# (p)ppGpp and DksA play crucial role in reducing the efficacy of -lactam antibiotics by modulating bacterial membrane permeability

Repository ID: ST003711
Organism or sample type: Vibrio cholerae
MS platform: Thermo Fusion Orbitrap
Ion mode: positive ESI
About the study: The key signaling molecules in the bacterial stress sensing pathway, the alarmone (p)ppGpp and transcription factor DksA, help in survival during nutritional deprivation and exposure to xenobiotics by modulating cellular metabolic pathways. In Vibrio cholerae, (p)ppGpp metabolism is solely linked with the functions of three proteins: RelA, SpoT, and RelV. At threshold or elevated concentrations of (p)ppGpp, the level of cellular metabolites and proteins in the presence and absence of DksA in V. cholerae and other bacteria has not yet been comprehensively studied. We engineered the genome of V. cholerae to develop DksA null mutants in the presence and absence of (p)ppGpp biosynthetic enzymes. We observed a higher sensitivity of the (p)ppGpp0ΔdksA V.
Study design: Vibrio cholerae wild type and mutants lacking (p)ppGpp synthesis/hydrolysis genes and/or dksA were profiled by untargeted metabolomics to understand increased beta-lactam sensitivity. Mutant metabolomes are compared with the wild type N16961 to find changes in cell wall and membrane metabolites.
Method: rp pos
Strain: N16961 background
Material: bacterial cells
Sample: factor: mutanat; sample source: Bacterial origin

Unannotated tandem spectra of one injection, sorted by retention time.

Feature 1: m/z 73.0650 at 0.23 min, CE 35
Mass: 55.0546,73.0651
Height: 10000,4399

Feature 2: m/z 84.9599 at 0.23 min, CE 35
Mass: 50.3117,55.1911,57.0338,67.0545,67.7850,73.0031,82.4053
Height: 5303,5181,5649,10000,5933,5186,4622

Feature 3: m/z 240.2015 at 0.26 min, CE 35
Mass: 80.0028,88.0611,104.9748,214.8716
Height: 7495,8218,9502,10000

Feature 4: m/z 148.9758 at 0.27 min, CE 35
Mass: 56.9652,60.9868,78.9976,84.9602,97.0080,102.9708,106.9923,111.0237,125.0028
Height: 2112,558,1860,10000,3223,623,573,1510,967

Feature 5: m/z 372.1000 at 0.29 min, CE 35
Mass: 73.0473,74.0468,74.0506,91.0579,92.0573,92.0611,268.0013,268.9795,269.9793,285.0108,286.0107,300.0636,355.0717,356.0721
Height: 10000,1388,952,9092,1256,543,508,1438,1849,4036,5952,667,1115,6055

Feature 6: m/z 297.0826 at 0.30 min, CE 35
Mass: 59.0170,73.0473,80.0761,91.0576,150.8977,216.1083,225.0432,267.0001,281.0522,283.0316
Height: 1116,9270,1117,4456,1108,1076,3362,10000,8188,9145

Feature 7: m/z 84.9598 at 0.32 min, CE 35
Mass: 58.8789,60.8622,67.0545,70.5388,74.3115,82.0179,82.8046
Height: 6348,6445,10000,6816,7983,5962,7080

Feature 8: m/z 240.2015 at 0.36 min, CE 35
Mass: 57.0702,81.9261,136.0522,154.8127,234.8559,238.0587
Height: 9966,9922,9946,10000,8677,9888

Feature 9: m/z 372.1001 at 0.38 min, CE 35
Mass: 73.0473,74.0468,74.0506,91.0579,92.0572,92.0610,268.0006,268.9792,269.9795,285.0108,286.0109,300.0630,355.0710,356.0720
Height: 10000,1597,1053,8604,1538,907,509,1514,2117,4270,6992,564,991,7290

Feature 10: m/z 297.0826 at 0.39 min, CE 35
Mass: 73.0472,79.9375,91.0576,225.0439,227.0232,267.0003,281.0524,283.0314
Height: 7318,1176,3923,3696,1062,10000,8033,9619

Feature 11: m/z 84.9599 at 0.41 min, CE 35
Mass: 56.8987,62.7485,78.5322
Height: 10000,9248,8691

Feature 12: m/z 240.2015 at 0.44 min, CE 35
Mass: 104.9787,114.9340,138.0910,149.8674,178.7830,240.2030
Height: 7012,7637,6738,6299,7476,10000

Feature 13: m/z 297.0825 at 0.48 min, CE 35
Mass: 73.0472,91.0577,105.0017,157.1631,192.2312,225.0441,227.0228,265.0208,267.0000,281.0521,283.0314
Height: 7649,3154,885,885,1001,2739,1106,2029,8202,10000,8954

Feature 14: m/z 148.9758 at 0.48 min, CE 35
Mass: 56.9652,60.9867,78.9974,84.9602,97.0081,102.9708,111.0237,125.0031
Height: 1844,628,1387,10000,2018,754,1704,405

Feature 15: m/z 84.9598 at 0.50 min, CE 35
Mass: 53.5243,56.9652,63.0109,71.0877
Height: 4932,10000,4856,6104

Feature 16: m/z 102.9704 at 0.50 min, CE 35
Mass: 54.0121,56.9652,84.9602,102.9707
Height: 1106,10000,9570,2043

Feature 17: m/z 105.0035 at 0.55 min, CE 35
Mass: 68.9826,86.9932,105.0038
Height: 3232,8457,10000

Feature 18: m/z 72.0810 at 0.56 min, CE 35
Mass: 68.0050,72.0812
Height: 68,10000

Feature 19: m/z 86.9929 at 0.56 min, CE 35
Mass: 69.0702,77.0413,77.0438
Height: 10000,7035,7215

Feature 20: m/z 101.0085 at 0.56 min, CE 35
Mass: 55.0544,57.0702,59.0494,81.0974
Height: 10000,2484,6973,2229

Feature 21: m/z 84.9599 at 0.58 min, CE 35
Mass: 56.9651,57.1987,57.8212,58.4332,58.8806,65.7264,72.0590,80.3490
Height: 10000,4792,6240,4626,4338,6045,4653,5483

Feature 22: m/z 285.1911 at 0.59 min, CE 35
Mass: 57.0704,79.9246,80.9483,90.9772,146.8486,178.8775
Height: 795,817,10000,2274,736,798

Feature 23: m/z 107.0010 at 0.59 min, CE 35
Mass: 57.9493,59.0160,59.0811,71.9181,79.0546,88.9907,107.0012
Height: 4900,5635,5649,4678,7622,6885,10000

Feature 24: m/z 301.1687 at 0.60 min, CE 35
Mass: 72.0812,96.9222,164.9306,186.9127,204.9232,254.9003
Height: 2432,1923,5425,10000,1034,1725

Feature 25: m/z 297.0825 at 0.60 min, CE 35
Mass: 59.0670,73.0471,84.0565,90.9771,92.9814,158.9643,160.9687,182.8521,228.9566,232.8427,266.9997,277.8144,281.0523,283.0317
Height: 509,962,575,10000,3972,1595,2611,538,649,569,1480,605,1709,2001

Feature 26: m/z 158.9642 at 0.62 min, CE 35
Mass: 90.9772
Height: 10000

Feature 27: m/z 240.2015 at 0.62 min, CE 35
Mass: 53.9761,112.8961,114.8935,129.0237,180.9049,191.8458,240.2024
Height: 1573,4126,6719,1447,1772,1458,10000

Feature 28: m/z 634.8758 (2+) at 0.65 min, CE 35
Mass: 80.9483,82.9454,96.9222,112.8963,196.8658,198.8628,206.8946,216.9234,254.8247,256.8216,264.8538,382.7682,392.7975,440.7271
Height: 10000,2329,4595,3132,2659,2859,3931,3889,3750,3726,2183,2715,1980,2106

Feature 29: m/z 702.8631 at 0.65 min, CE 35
Mass: 80.9483,82.9453,96.9223,98.9193,112.8963,114.8935,196.8660,198.8630,206.8947,208.8916,216.9236,254.8252,256.8218,390.8004
Height: 10000,2747,7773,2808,3774,1372,1616,1675,2651,1334,4192,1609,2476,1135

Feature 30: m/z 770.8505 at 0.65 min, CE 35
Mass: 80.9483,82.9453,90.9770,96.9223,98.9194,112.8962,114.8935,198.8629,206.8945,216.9233,254.8253,256.8217,272.7962,274.7930
Height: 8315,2128,1693,10000,3882,7935,3486,1638,1681,2852,1855,1625,1263,1294
